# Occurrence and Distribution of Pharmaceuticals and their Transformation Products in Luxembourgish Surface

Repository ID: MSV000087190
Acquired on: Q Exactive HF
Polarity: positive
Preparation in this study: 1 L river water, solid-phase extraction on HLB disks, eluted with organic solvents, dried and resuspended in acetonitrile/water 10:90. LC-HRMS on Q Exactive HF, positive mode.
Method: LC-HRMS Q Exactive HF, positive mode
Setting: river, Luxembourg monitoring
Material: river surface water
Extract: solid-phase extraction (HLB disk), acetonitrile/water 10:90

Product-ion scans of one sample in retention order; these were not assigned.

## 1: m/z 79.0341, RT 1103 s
61.0108 (342)
62.0187 (83)
63.9979 (1000)

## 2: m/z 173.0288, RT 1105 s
116.9663 (52)
130.9820 (92)
131.0857 (41)
144.9977 (109)
155.0705 (40)
156.9977 (64)
159.0134 (1000)
173.0291 (266)

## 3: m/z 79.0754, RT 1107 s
61.0108 (341)
62.0187 (84)
63.9979 (1000)

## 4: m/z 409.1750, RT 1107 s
109.1015 (6)
118.9718 (142)
120.9874 (37)
311.1597 (10)
313.1752 (137)
409.1766 (1000)

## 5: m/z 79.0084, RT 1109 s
61.0108 (339)
62.0187 (83)
63.9979 (1000)

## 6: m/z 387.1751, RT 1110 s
83.0492 (70)
118.9717 (108)
120.9874 (1000)
175.0157 (173)
231.0783 (53)
275.0681 (80)
311.1594 (268)
331.1306 (382)

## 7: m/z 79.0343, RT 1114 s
61.0108 (342)
62.0187 (85)
63.9979 (1000)

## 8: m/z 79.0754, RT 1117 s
61.0108 (347)
62.0187 (83)
63.9979 (1000)

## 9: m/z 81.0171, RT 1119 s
63.0066 (218)
64.0145 (51)
65.9937 (613)
81.0172 (1000)

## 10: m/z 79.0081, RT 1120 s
61.0108 (338)
62.0186 (85)
63.9979 (1000)

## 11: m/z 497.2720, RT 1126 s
229.0685 (115)
231.0840 (1000)
421.2563 (344)

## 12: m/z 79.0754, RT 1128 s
61.0108 (339)
62.0187 (80)
63.9979 (1000)
